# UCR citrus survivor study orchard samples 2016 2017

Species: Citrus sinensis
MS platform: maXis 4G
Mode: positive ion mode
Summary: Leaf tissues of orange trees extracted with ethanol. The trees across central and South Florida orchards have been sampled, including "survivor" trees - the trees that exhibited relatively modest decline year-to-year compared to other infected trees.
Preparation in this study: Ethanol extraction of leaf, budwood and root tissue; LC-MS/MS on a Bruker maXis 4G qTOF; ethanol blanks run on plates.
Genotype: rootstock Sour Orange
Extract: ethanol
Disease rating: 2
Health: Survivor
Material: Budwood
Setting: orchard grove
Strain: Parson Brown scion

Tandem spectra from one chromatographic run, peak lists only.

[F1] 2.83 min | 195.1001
195.099:100 154.062:93 163.074:53 139.038:19 135.080:12 103.052:7 155.065:5 106.071:4 148.050:3 164.076:3 107.046:2 193.048:2

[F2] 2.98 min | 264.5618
224.106:100 105.033:70 244.998:42 263.009:40 98.971:33 161.100:26 195.014:25 177.002:24 191.021:23 165.088:18 221.001:18 262.940:16 242.305:15 217.064:14 256.064:14 191.090:13 230.999:13 252.093:13 207.006:12 219.009:12 159.108:12 216.967:12

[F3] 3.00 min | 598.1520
273.055:100 580.143:58 598.150:20 207.065:20 258.033:15 451.103:14 243.097:13 274.059:13 177.031:13 370.119:8 581.142:8 337.098:7 177.058:7 231.043:7 275.052:7 121.027:5 596.116:5 596.211:5 305.031:5 214.040:5 288.059:5 202.047:5

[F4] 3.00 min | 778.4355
778.434:100 207.061:5 761.408:5 480.242:4 690.361:4 334.185:4 309.189:4 195.110:4 577.281:3 237.137:3 212.142:3 750.446:3 733.388:3 244.107:3 662.383:3 306.183:3 351.216:2 566.326:2 775.279:2 148.080:2 653.424:2 375.091:2

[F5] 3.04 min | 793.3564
793.355:100 207.063:22 791.287:11 711.346:11 791.336:10 234.115:8 183.154:8 147.049:8 215.139:7 205.044:7 544.675:6 277.076:6 465.186:6 777.313:6 567.377:6 371.137:6 416.160:6 184.151:5 459.229:5 680.272:5 517.275:5 623.295:5

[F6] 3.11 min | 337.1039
337.102:100 313.924:21 269.093:15 326.089:14 207.058:12 224.980:12 115.004:12 128.104:12 209.053:12 335.147:11 130.073:11 297.110:11 247.005:11 85.064:10 169.063:10 245.160:10 289.127:10 133.099:10 286.898:10 175.105:9 199.085:9 258.933:9

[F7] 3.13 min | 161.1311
161.130:100 105.067:13 150.053:10 133.978:7 113.967:7 158.028:5

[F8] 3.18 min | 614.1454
273.056:100 614.145:79 207.064:52 177.032:43 249.032:22 201.054:21 289.050:20 189.053:18 580.144:14 175.035:13 234.108:13 451.093:13 274.064:12 290.057:12 247.040:11 216.058:11 263.019:10 275.057:10 330.092:9 158.026:9 208.068:9 521.104:9

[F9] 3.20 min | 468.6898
468.689:100 130.064:16 304.080:10 466.135:7 460.173:6 454.689:4 467.131:3 305.076:3 467.182:3 460.672:3 289.057:2 396.151:2 131.066:2 404.160:2 461.693:2 170.056:2 243.049:2 459.703:2 426.689:2 391.161:2 446.179:2 437.180:1

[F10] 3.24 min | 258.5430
105.029:100 252.948:66 229.046:63 205.051:59 215.020:57 217.044:53 257.028:46 189.054:33 250.051:33 177.008:28 215.067:28 240.089:24 121.063:22 202.026:22 238.932:22 216.050:21 195.133:21 241.096:21 234.958:19 158.989:19 251.020:19 217.090:18

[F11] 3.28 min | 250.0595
250.061:100 216.062:25 145.050:17 180.076:15 195.101:15 221.016:15 85.024:14 159.004:13 161.058:13 207.055:12 213.074:11 241.168:11 142.999:10 228.067:10 190.990:10 180.105:9 192.032:9 165.041:9 173.063:9 212.079:9 231.057:9 238.209:9

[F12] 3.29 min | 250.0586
250.060:100 238.116:14 109.028:13 110.008:12 204.008:11 119.049:10 224.998:10 109.059:9 203.184:9 97.026:9 222.043:9 229.034:8 137.022:8 165.052:8 219.060:7 231.056:7 159.000:7 196.044:7 149.091:7 244.941:7 177.037:7 189.039:7

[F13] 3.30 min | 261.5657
250.057:100 219.063:17 236.030:15 251.067:14 254.048:13 178.052:11 216.066:11 180.077:10 154.058:9 260.045:8 177.048:8 175.011:7 85.025:7 195.100:7 219.020:7 123.074:6 198.051:6 198.018:6 207.060:6 241.262:6 253.008:5 228.053:5

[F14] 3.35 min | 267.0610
267.062:100 233.115:13 184.076:11 193.152:10 109.101:10 207.024:8 245.087:8 198.954:7 221.057:7 252.010:7 176.056:7 252.051:6 129.991:6 184.975:5 244.994:5 137.053:5 201.045:5 189.046:4 265.101:3

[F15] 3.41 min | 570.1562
404.093:100 552.146:62 226.051:30 177.031:20 275.051:20 405.098:20 553.149:14 147.044:13 570.152:12 406.090:10 131.047:8 180.045:7 554.145:6 227.055:6 306.074:6 119.048:5 231.040:4 172.024:4 277.047:4 329.066:4 130.048:4 276.049:3

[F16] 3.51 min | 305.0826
243.100:100 189.052:36 287.077:16 305.085:14 255.100:12 201.051:8 98.972:8 187.035:8 153.006:7 190.061:7 263.105:7 159.044:7 175.038:7 238.033:7 244.066:6 244.102:6 203.054:5 137.057:5 280.118:5 130.068:5 145.064:5 273.109:5

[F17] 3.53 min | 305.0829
243.102:100 259.096:32 189.054:26 244.102:17 255.098:15 201.050:15 177.054:14 203.075:13 177.012:11 113.055:10 236.085:10 287.075:10 282.103:10 137.006:10 103.017:9 272.127:9 203.179:9 155.033:8 224.088:8 246.106:8 259.014:8 242.076:7

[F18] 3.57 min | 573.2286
573.230:100 312.120:44 376.665:43 457.211:28 525.201:28 459.190:25 152.068:20 544.231:19 377.164:19 221.078:18 250.106:18 134.058:17 369.299:17 424.140:16 561.716:16 207.069:15 355.154:15 283.173:14 299.121:14 469.241:14 277.231:14 451.202:14

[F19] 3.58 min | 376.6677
376.668:100 354.653:28 355.157:13 340.657:4 355.660:3 367.661:3 292.130:2 362.668:2 368.165:2 326.142:2 341.159:1 314.142:1 282.115:1 356.662:1 321.145:1 363.164:1 298.106:1 354.169:1 288.118:1 312.151:1 353.663:1 220.115:1

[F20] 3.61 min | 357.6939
169.131:100 136.074:83 197.129:41 276.136:35 285.159:34 355.204:20 107.052:18 198.132:18 193.101:17 201.058:17 245.072:17 299.159:17 159.069:16 185.127:16 235.141:15 244.130:15 348.683:15 257.134:14 343.693:14 135.047:14 308.169:14 115.085:13

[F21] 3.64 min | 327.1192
327.121:100 297.081:23 121.057:23 285.115:23 245.077:18 155.088:17 163.035:17 175.037:16 263.909:16 256.982:15 161.066:14 234.080:14 293.044:14 239.041:14 148.046:13 245.001:13 261.059:13 262.095:13 149.094:12 133.027:12 199.112:12 179.069:11

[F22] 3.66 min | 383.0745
105.032:100 383.073:13 106.032:12 189.053:11 173.101:7 313.094:7 254.088:7 371.201:7 119.047:7 349.140:7 313.136:7 203.186:6 313.161:6 340.104:6 159.037:6 321.054:6 207.064:6 181.069:5 232.076:5 294.066:5 334.110:5 367.174:5

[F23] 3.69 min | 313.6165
229.097:100 149.059:90 272.097:64 259.106:51 250.106:50 241.092:46 202.073:43 249.097:36 98.972:32 240.093:31 185.138:30 213.113:30 177.008:28 207.101:27 227.049:26 238.096:26 202.041:25 226.097:24 157.096:23 288.069:23 216.091:22 263.093:22

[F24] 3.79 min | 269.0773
105.034:100 269.080:95 247.039:20 215.015:20 179.006:14 106.034:10 229.103:9 263.020:9 255.043:9 101.063:9 189.087:9 214.989:9 197.018:8 181.066:8 160.984:8 174.980:8 223.206:8 83.047:7 107.085:7 267.121:7 242.124:7 256.042:7

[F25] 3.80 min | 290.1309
290.129:100 245.079:34 233.103:24 130.064:17 105.029:14 288.086:12 273.061:11 251.069:7 184.112:5 144.084:5 250.088:5 287.076:5 203.067:4 212.107:4 200.143:4 263.080:4 145.072:4 217.124:4 278.118:4 122.051:4 229.081:4 247.085:4

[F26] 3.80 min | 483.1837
217.121:100 235.131:93 185.093:24 259.128:18 157.099:15 127.039:15 218.124:14 202.098:9 325.144:9 301.150:9 447.164:9 142.074:8 186.098:8 236.133:6 145.048:6 85.027:6 231.046:6 260.136:6 99.045:5 429.152:5 105.033:4 187.074:4

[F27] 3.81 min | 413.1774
413.174:100 267.122:12 187.094:7 227.088:7 111.045:5 245.135:5 85.029:4 331.094:4 312.114:3 386.060:3 230.095:3 277.097:3 281.026:3 373.166:3 99.025:3 352.110:3 376.094:3 221.102:3 200.996:2 151.096:2 387.113:2 170.076:2

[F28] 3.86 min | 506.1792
245.079:100 267.061:21 203.068:17 246.083:13 262.104:8 263.089:7 336.102:6 227.069:5 259.097:5 268.068:5 289.042:5 217.047:4 249.059:4 228.070:4 345.135:3 203.178:3 469.229:3 212.045:3 204.066:3 159.018:3 201.094:3 295.071:3

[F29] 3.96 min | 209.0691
209.070:100 189.054:94 97.990:85 175.038:66 200.082:29 131.049:26 184.967:25 161.032:24 162.011:23 173.059:22 186.061:22 191.095:20 134.012:20 159.044:18 198.213:18 160.045:17 176.036:17 200.066:17 203.064:17 141.067:17 194.109:17 201.045:17

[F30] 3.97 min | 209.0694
209.066:100 125.989:42 175.036:29 200.064:29 97.988:26 201.055:24 143.997:24 116.002:21 186.055:21 207.070:21 188.102:20 156.949:18 198.069:18 184.995:16 158.033:15 186.188:15 102.968:14 158.968:14 175.112:14 173.057:13 189.046:13 134.010:13

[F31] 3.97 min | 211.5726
209.073:100 97.990:78 189.054:69 175.038:53 186.052:32 200.068:29 116.001:26 198.063:22 185.050:20 157.023:19 159.040:18 173.061:16 203.064:14 128.062:14 185.094:13 189.028:12 155.077:12 183.087:12 198.250:12 187.048:12 145.071:10 159.080:9

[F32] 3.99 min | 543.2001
283.095:100 301.104:28 540.181:23 284.097:13 498.496:11 281.074:10 282.110:10 507.506:10 207.069:6 313.099:6 459.187:6 481.148:6 283.141:5 317.079:5 487.220:5 541.180:5 281.143:5 258.124:5 85.027:4 316.157:4 528.106:4 187.074:4

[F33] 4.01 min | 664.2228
340.116:100 664.222:87 502.161:28 341.119:19 209.084:10 310.068:6 503.169:6 662.199:5 538.216:5 643.574:4 661.364:4 662.254:4 127.040:4 191.079:4 448.671:4 208.068:4 293.229:4 491.452:4 159.043:4 285.046:4 296.080:4 499.289:4

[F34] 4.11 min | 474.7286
474.726:100 460.233:7 472.206:7 466.220:6 465.728:5 368.668:4 459.720:4 207.065:4 357.008:4 460.733:3 353.270:3 436.334:3 451.725:3 199.148:3 364.654:3 337.147:3 376.142:3 396.186:3 455.053:3 473.153:3 360.143:3 467.736:3

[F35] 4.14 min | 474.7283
474.727:100 465.725:15 459.725:5 460.737:4 466.226:4 177.055:3 451.726:3 472.193:3 467.727:3 128.070:3 378.194:2 460.784:2 461.231:2 380.197:2 437.725:2 453.130:2 462.118:2 258.080:2 320.168:2 461.732:2 385.426:2 142.995:2

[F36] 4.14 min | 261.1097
261.107:100 259.098:28 190.063:23 230.047:23 189.055:18 228.072:17 218.061:15 245.077:14 251.106:13 124.954:12 134.946:12 201.160:12 203.072:11 218.086:10 217.048:10 192.054:10 219.110:10 229.042:10 178.037:9 188.077:9 195.052:9 109.097:9

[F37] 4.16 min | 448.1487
426.154:100 396.139:85 279.036:70 261.025:35 189.005:34 207.018:32 426.658:31 201.014:24 397.150:23 158.995:22 211.113:21 219.013:20 306.121:20 387.139:16 213.093:15 427.150:14 285.107:14 388.129:14 417.149:14 280.044:14 263.192:13 231.016:13

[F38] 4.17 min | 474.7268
474.728:100 465.720:10 460.734:6 472.209:4 451.730:4 466.218:3 467.728:3 459.726:3 460.226:3 472.174:2 473.222:2 296.108:2 367.660:2 228.091:2 339.132:2 411.203:2 402.202:2 270.096:2 389.178:2 450.726:2 466.741:1 468.786:1

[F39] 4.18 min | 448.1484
396.145:100 426.152:76 158.993:35 177.004:27 315.116:24 219.012:23 225.028:22 261.025:20 245.138:19 405.139:18 107.046:16 426.657:16 342.220:16 98.974:15 197.132:15 271.103:15 279.035:14 397.150:14 199.111:13 237.022:13 191.021:12 182.997:12

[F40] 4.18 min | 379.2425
379.247:100 277.176:34 315.796:13 166.065:11 276.852:10 358.771:10 299.129:9 341.136:9 182.994:8 325.117:8 125.095:8 258.081:7 346.114:7 225.080:7 246.100:7 359.179:7 237.091:7 356.868:7 370.128:6 235.072:6 263.093:6 338.870:6

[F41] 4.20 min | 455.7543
86.094:100 339.164:35 455.757:25 406.713:18 399.212:16 406.216:15 223.178:14 242.116:13 197.125:13 410.221:13 155.082:13 342.186:13 416.139:12 233.127:12 438.183:12 136.078:11 277.002:11 411.217:11 167.072:11 213.156:10 341.187:10 350.181:10

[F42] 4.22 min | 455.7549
86.096:100 410.236:25 265.098:22 341.170:22 340.680:18 189.131:16 375.172:15 333.406:14 238.040:13 269.035:13 355.106:13 410.292:13 198.062:13 338.182:13 129.071:12 146.973:12 261.178:12 145.023:12 207.109:12 252.136:12 295.176:12 135.083:11

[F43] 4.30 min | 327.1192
327.119:100 291.100:15 303.105:9 283.092:9 281.083:5 207.082:5 128.987:4 282.091:3 281.116:3 269.095:3 212.029:3 305.098:3 221.096:3 186.074:3 242.087:3 158.067:3 218.065:3 298.109:3 297.113:2 237.093:2 212.064:2 241.069:2

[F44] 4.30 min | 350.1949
189.054:100 259.095:89 131.050:22 260.101:13 170.997:11 248.063:9 348.176:9 348.114:8 305.113:7 319.132:7 330.097:7 176.051:7 180.052:7 223.076:6 309.140:6 193.980:6 320.092:5 227.918:5 266.107:5 304.148:5 309.948:5 327.071:5

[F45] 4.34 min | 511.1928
511.192:100 509.234:77 471.196:35 289.049:30 145.049:23 237.030:19 413.184:17 509.176:17 269.141:13 355.208:13 465.243:13 172.049:12 185.098:12 453.167:12 253.121:11 293.136:11 412.180:11 217.080:10 299.091:10 295.189:10 371.136:10 457.127:10

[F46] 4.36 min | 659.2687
659.273:100 599.254:45 161.059:45 409.194:30 201.092:26 289.118:25 419.185:25 143.083:22 187.110:22 595.263:22 269.199:20 279.104:20 321.184:20 581.229:20 251.104:20 351.099:20 181.087:19 213.084:19 302.167:19 537.245:19 277.094:19 93.070:18

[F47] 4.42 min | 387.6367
324.123:100 345.129:99 315.115:82 363.139:72 354.129:71 171.118:33 317.118:32 306.113:31 297.109:30 207.064:29 232.089:29 333.129:27 366.143:27 231.066:26 234.087:25 128.060:23 366.659:20 159.112:20 161.048:19 259.045:19 337.126:19 184.063:18

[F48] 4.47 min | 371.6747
371.676:100 349.666:13 350.165:6 267.116:4 120.078:3 298.155:3 362.671:3 342.669:3 326.667:3 341.158:3 334.949:3 292.139:3 294.063:3 187.076:2 206.085:2 350.665:2 370.137:2 149.057:2 360.342:2 370.104:2 284.060:2 260.158:2

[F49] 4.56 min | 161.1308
161.130:100 81.068:19 147.114:13 117.053:13 133.098:13 152.928:12 147.056:10 134.015:9 105.071:9 107.080:8 146.113:8 133.060:7 133.082:7

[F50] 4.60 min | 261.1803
261.181:100 189.054:10 161.062:9 190.063:8 259.105:6 223.072:5 168.080:5 216.893:4 255.960:4 245.075:4 202.046:4 230.047:4 184.069:4 200.072:4 219.936:3 220.931:3 245.111:3 247.095:3 198.957:3 202.080:3 203.089:3 243.102:3

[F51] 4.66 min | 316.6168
282.092:100 149.056:72 291.101:23 273.086:22 225.085:19 105.032:19 283.091:17 294.105:16 154.037:16 139.011:15 155.068:15 295.102:14 241.083:14 177.067:13 229.124:13 256.124:13 269.141:13 221.086:12 251.106:12 185.050:12 187.078:12 139.036:12

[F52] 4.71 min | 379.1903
159.008:100 379.193:27 95.011:12 160.013:4 161.011:2

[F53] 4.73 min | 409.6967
409.696:100 130.064:12 360.683:4 395.697:4 331.668:3 374.176:3 325.082:2 339.151:2 273.083:2 374.673:2 354.178:2 400.690:2 360.186:2 338.186:2 212.093:1 357.137:1 245.135:1 318.154:1 200.198:1 396.708:1 175.119:1 211.118:1

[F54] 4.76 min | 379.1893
159.006:100 379.193:17 160.009:6 95.011:5 161.010:5 126.971:4 348.942:3 127.009:2 150.128:2 273.062:2 319.131:2

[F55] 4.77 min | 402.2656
137.025:100 119.014:28 203.175:14 138.026:13 135.113:8 277.197:7 133.100:6 175.053:6 292.137:5 298.132:5 352.895:5 163.140:4 272.110:4 245.066:4 315.083:4 123.078:4 222.193:4 243.041:4 175.141:4 182.083:4 195.068:4 219.095:4

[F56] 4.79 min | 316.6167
282.091:100 294.104:29 273.094:14 149.058:13 291.098:8 147.078:7 284.079:7 259.092:6 207.239:5 175.037:5 268.089:5 292.115:5 97.986:4 221.076:4 246.078:4 251.091:4 192.063:4 277.139:4 175.076:4 183.079:4 255.089:4 180.086:4

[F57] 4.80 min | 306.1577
306.155:100 134.058:89 282.093:55 215.083:17 275.112:16 244.074:15 238.098:14 107.018:14 259.092:14 286.106:13 116.046:12 243.143:12 130.063:11 285.093:11 97.028:10 208.053:10 216.100:10 174.080:10 221.007:10 186.066:9 247.117:9 273.232:9

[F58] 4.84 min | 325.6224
294.104:100 282.095:62 305.117:39 293.076:38 292.827:32 291.100:31 273.078:28 131.976:26 134.032:26 281.142:22 296.113:22 319.122:22 205.202:21 181.084:21 313.101:19 297.126:18 161.055:18 246.050:18 283.094:18 81.034:17 220.009:17 133.064:17

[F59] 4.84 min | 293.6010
282.094:100 251.068:10 285.095:10 201.046:7 206.069:7 251.102:7 159.080:7 269.074:7 280.844:7 85.062:6 165.071:6 202.070:6 191.075:6 179.037:6 227.110:6 207.106:6 191.055:5 209.075:5 213.119:5 159.120:5 169.102:5 155.055:5

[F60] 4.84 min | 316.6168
282.092:100 294.103:16 273.085:8 285.096:6 260.096:6 149.058:6 283.097:5 291.101:5 305.106:5 215.081:4 95.012:4 216.081:4 224.083:3 237.084:3 199.070:3 284.854:3 143.081:3 175.114:3 213.092:3 251.101:3 243.075:3 307.176:3

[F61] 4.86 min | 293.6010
282.093:100 274.114:21 273.082:18 285.095:17 188.077:14 260.107:12 264.088:12 282.049:12 216.114:12 229.093:12 279.098:12 218.116:11 248.075:11 251.075:11 284.075:11 278.698:11 132.034:10 243.115:10 200.076:10 207.088:10 270.078:10 215.109:10

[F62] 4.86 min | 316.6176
282.094:100 294.102:28 273.089:17 305.110:10 291.100:10 149.058:7 296.104:5 225.089:5 295.097:5 251.093:5 246.079:4 183.079:4 225.044:3 229.094:3 206.082:3 215.085:3 214.073:3 167.055:3 148.975:3 217.100:3 281.110:3 293.156:3

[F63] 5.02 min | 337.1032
337.106:100 273.102:13 158.011:12 234.087:10 323.001:7 294.175:6 99.988:6 312.903:6 335.221:5 159.083:5 330.932:5 116.980:5 166.027:5 312.050:5 128.095:5 134.107:5 153.007:5 219.129:5 243.090:5 254.097:5 186.076:4 310.915:4
